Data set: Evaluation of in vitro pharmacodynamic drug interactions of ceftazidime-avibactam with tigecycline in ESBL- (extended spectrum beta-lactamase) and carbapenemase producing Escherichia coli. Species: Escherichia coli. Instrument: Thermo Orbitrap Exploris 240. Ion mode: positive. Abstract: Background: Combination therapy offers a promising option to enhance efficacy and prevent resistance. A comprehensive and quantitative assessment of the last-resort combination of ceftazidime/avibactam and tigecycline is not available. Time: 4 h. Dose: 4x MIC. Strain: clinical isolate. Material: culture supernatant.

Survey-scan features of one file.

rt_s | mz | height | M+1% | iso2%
625 | 256.1654 | 2.4e6 | 18 | -
625 | 276.1075 | 2.1e6 | 17 | -
625 | 323.1841 | 1.7e6 | - | -
625 | 227.6548 | 1.3e6 | 34 | -
625 | 318.1656 | 1.1e6 | - | -
625 | 199.0824 | 7.7e5 | - | -
625 | 474.2190 | 7.4e5 | - | -
625 | 604.2815 | 7.3e5 | 35 | -
625 | 695.3458 | 6.3e5 | 32 | -
625 | 409.2554 | 6.1e5 | 28 | -
625 | 411.2348 | 6.0e5 | - | -
625 | 365.2181 | 5.7e5 | - | -
626 | 72.0806 | 4.5e6 | - | -
627 | 104.0705 | 4.2e6 | - | -
627 | 258.1560 | 1.1e6 | 15 | -
628 | 168.0766 | 5.6e6 | 8 | -
628 | 244.1290 | 4.3e6 | 10 | -
628 | 586.2823 | 2.8e6 | 27 | 6
628 | 372.1875 | 1.1e6 | 13 | -
628 | 460.2332 | 7.1e5 | 20 | -
628 | 608.2641 | 5.7e5 | - | -
629 | 384.1875 | 2.7e6 | 17 | -
629 | 227.1025 | 2.4e6 | 12 | -
629 | 229.1294 | 1.9e6 | 10 | -
629 | 428.2864 | 1.1e6 | - | -
629 | 485.2348 | 6.8e5 | - | -
629 | 506.2242 | 6.5e5 | 19 | -
630 | 467.2609 | 1.5e6 | 22 | -
631 | 230.1498 | 1.2e6 | - | -
631 | 244.1654 | 8.4e5 | - | -
632 | 147.0763 | 2.7e6 | 8 | -
632 | 293.1130 | 1.2e6 | 18 | -
633 | 90.0548 | 5.3e6 | - | -
633 | 120.0806 | 1.8e6 | - | -
633 | 186.1235 | 1.6e6 | - | -
633 | 275.1348 | 6.4e5 | - | -
633 | 221.1130 | 2.1e6 | 8 | -
633 | 581.8136 | 1.1e6 | 70 | -
633 | 230.1134 | 8.6e5 | - | -
633 | 346.1607 | 6.0e5 | - | -
634 | 237.0902 | 1.7e6 | 9 | -
634 | 520.2761 | 1.0e6 | - | -
634 | 556.2720 | 9.4e5 | 25 | -
634 | 458.2969 | 8.4e5 | 20 | -
634 | 511.3232 | 8.1e5 | 32 | -
635 | 120.0654 | 5.6e6 | - | -
635 | 562.2708 | 9.7e5 | 28 | -
635 | 359.2650 | 8.8e5 | 18 | -
636 | 414.1980 | 9.4e5 | 19 | -
638 | 132.0653 | 1.9e6 | - | -
638 | 345.2241 | 1.5e6 | 16 | -
640 | 90.0548 | 5.1e6 | - | -
640 | 290.2085 | 1.2e6 | - | -
641 | 133.1051 | 1.1e6 | - | -
642 | 70.0638 | 1.1e6 | - | -
642 | 609.3821 | 6.0e5 | 26 | -
644 | 203.1500 | 2.2e6 | 10 | -
644 | 323.1840 | 1.3e6 | - | -
644 | 362.1555 | 1.0e6 | - | -
644 | 575.3978 | 9.6e5 | 27 | -
645 | 166.0862 | 7.4e6 | - | -
645 | 289.2000 | 4.3e6 | 7 | 6
645 | 159.0762 | 3.9e6 | 8 | -
645 | 120.0806 | 1.9e6 | - | -
645 | 189.0868 | 1.5e6 | 7 | -
645 | 272.1350 | 1.4e6 | - | -
645 | 334.1603 | 9.5e5 | 17 | -
645 | 310.1844 | 7.8e5 | - | -
645 | 198.0847 | 5.8e5 | - | -
645 | 176.1028 | 4.3e6 | 7 | -
645 | 72.0806 | 4.3e6 | - | -
645 | 104.0705 | 3.8e6 | - | -
645 | 612.2979 | 6.5e5 | 30 | -
645 | 119.0894 | 6.2e5 | - | -
646 | 84.0806 | 6.2e5 | - | -
648 | 274.1872 | 4.7e6 | 15 | -
648 | 603.3338 | 3.2e6 | 29 | 8
648 | 467.2609 | 1.2e6 | 22 | -
648 | 290.2087 | 1.1e6 | - | -
648 | 260.2050 | 1.0e6 | - | -
648 | 186.6222 | 7.1e5 | - | -
648 | 376.1710 | 6.5e5 | - | -
648 | 519.3861 | 6.0e5 | - | -
649 | 428.2612 | 1.9e6 | 19 | -
649 | 372.2366 | 1.2e6 | - | -
649 | 260.1869 | 7.7e5 | - | -
649 | 175.1188 | 6.3e5 | - | -
651 | 72.0806 | 4.5e6 | 6 | -
651 | 102.0548 | 3.9e6 | - | -
651 | 330.1769 | 2.2e6 | 18 | -
652 | 403.2296 | 1.3e6 | 14 | -
652 | 414.1979 | 1.1e6 | 32 | -
652 | 359.2399 | 6.5e5 | - | -
653 | 457.2400 | 4.9e6 | 19 | -
653 | 346.1830 | 1.6e6 | 12 | -
654 | 375.2235 | 1.7e6 | - | -
654 | 556.3193 | 1.3e6 | - | -
654 | 290.1344 | 6.1e5 | - | -
655 | 267.1007 | 4.0e6 | 12 | -
655 | 343.1720 | 2.7e6 | - | -
